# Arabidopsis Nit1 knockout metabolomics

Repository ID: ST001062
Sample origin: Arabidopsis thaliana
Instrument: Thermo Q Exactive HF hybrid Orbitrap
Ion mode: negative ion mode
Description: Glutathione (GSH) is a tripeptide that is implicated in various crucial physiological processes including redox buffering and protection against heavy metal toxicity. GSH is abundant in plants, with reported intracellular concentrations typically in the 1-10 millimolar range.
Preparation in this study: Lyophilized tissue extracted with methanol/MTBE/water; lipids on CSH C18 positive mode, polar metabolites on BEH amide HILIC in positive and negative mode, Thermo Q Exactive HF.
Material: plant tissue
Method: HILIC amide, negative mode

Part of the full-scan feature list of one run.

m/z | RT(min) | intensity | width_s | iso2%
351.862 | 5.03 | 3.9e5 | 1 | -
160.841 | 5.03 | 3.2e5 | 2 | -
162.838 | 5.03 | 2.7e5 | 1 | -
119.030 | 5.03 | 2.6e5 | 3 | -
122.975 | 5.03 | 2.4e5 | 2 | -
103.002 | 5.04 | 1.5e6 | 2 | -
111.008 | 5.06 | 2.8e6 | 3 | -
551.178 | 5.06 | 2.1e6 | 4 | 6
91.003 | 5.06 | 1.5e6 | 2 | -
292.031 | 5.06 | 4.6e5 | 17 | -
89.023 | 5.06 | 4.1e5 | 3 | -
367.063 | 5.07 | 4.4e5 | 5 | -
614.174 | 5.07 | 3.5e5 | 4 | 7
184.061 | 5.07 | 3.2e5 | 6 | -
355.104 | 5.07 | 3.0e5 | 5 | -
112.987 | 5.08 | 2.3e6 | 12 | -
242.015 | 5.08 | 5.4e5 | 13 | -
581.189 | 5.08 | 2.8e5 | 6 | -
146.965 | 5.08 | 2.7e5 | 5 | -
214.996 | 5.08 | 2.6e5 | 10 | -
133.013 | 5.08 | 2.4e5 | 10 | -
71.013 | 5.08 | 1.4e6 | 5 | -
85.028 | 5.08 | 1.2e6 | 6 | -
224.005 | 5.08 | 5.0e5 | 15 | -
205.994 | 5.08 | 3.4e5 | 10 | -
103.002 | 5.10 | 2.6e6 | 5 | -
399.170 | 5.10 | 2.4e6 | 5 | 3
75.007 | 5.10 | 1.5e6 | 4 | -
277.020 | 5.10 | 1.5e6 | 4 | -
111.008 | 5.11 | 2.9e6 | 3 | -
640.153 | 5.11 | 2.2e6 | 3 | 9
156.066 | 5.11 | 1.6e6 | 4 | -
318.120 | 5.11 | 1.5e6 | 4 | -
132.867 | 5.11 | 1.4e6 | 6 | -
381.115 | 5.11 | 1.1e6 | 4 | -
134.864 | 5.11 | 1.0e6 | 5 | -
136.862 | 5.11 | 4.3e5 | 5 | -
354.096 | 5.11 | 4.2e5 | 4 | -
422.131 | 5.11 | 4.2e5 | 3 | -
114.055 | 5.11 | 4.0e5 | 4 | -
514.166 | 5.11 | 3.5e5 | 3 | -
681.168 | 5.11 | 3.1e5 | 2 | -
229.997 | 5.11 | 2.9e5 | 25 | -
623.163 | 5.12 | 4.8e5 | 3 | -
613.134 | 5.12 | 3.8e5 | 3 | 36
85.028 | 5.12 | 1.0e6 | 2 | -
379.125 | 5.12 | 3.8e5 | 5 | -
406.136 | 5.12 | 3.7e5 | 3 | -
433.208 | 5.12 | 2.6e5 | 8 | -
261.025 | 5.13 | 1.1e6 | 5 | -
100.932 | 5.13 | 5.8e5 | 3 | -
297.119 | 5.14 | 2.9e6 | 4 | 2
111.008 | 5.14 | 2.5e6 | 8 | -
96.959 | 5.14 | 4.9e5 | 1 | -
91.003 | 5.15 | 1.7e6 | 2 | -
85.028 | 5.15 | 9.0e5 | 7 | -
319.031 | 5.15 | 5.6e5 | 5 | -
542.051 | 5.16 | 9.1e5 | 2 | 14
115.523 | 5.16 | 4.6e5 | 2 | -
281.070 | 5.16 | 3.1e5 | 6 | -
165.076 | 5.17 | 2.8e5 | 9 | -
421.165 | 5.19 | 7.3e5 | 3 | -
100.932 | 5.19 | 6.8e5 | 3 | -
141.867 | 5.19 | 2.9e5 | 13 | -
237.008 | 5.19 | 2.7e5 | 25 | -
87.007 | 5.20 | 2.7e6 | 3 | -
187.860 | 5.20 | 2.1e6 | 15 | 63
216.877 | 5.20 | 4.9e5 | 16 | -
96.959 | 5.20 | 2.6e6 | 5 | -
239.077 | 5.20 | 1.3e6 | 5 | -
103.002 | 5.20 | 6.6e5 | 3 | -
89.023 | 5.20 | 3.8e5 | 9 | -
301.020 | 5.21 | 2.4e6 | 5 | 3
457.208 | 5.22 | 4.4e5 | 6 | -
209.066 | 5.22 | 3.1e5 | 4 | -
488.128 | 5.22 | 2.9e5 | 4 | -
311.135 | 5.23 | 4.4e5 | 7 | -
487.125 | 5.24 | 1.0e6 | 4 | -
322.093 | 5.24 | 7.8e5 | 5 | -
335.099 | 5.24 | 4.6e5 | 4 | -
395.192 | 5.25 | 8.7e5 | 5 | -
100.932 | 5.25 | 7.6e5 | 4 | -
189.003 | 5.25 | 4.9e5 | 5 | -
421.042 | 5.25 | 3.7e5 | 3 | -
438.983 | 5.25 | 3.6e5 | 4 | -
236.005 | 5.27 | 4.1e6 | 25 | -
299.985 | 5.27 | 2.9e6 | 2 | 8
119.266 | 5.27 | 1.9e6 | 3 | -
160.841 | 5.27 | 1.1e6 | 10 | -
315.885 | 5.27 | 1.1e6 | 5 | -
162.838 | 5.27 | 1.0e6 | 10 | -
119.269 | 5.27 | 1.0e6 | 3 | -
315.012 | 5.27 | 9.0e5 | 2 | -
100.932 | 5.27 | 8.2e5 | 3 | -
241.002 | 5.27 | 7.7e5 | 2 | -
320.959 | 5.27 | 7.0e5 | 3 | -
317.882 | 5.27 | 6.7e5 | 11 | -
95.951 | 5.27 | 5.0e5 | 3 | -
379.943 | 5.27 | 4.7e5 | 3 | -
194.927 | 5.27 | 4.7e5 | 3 | -
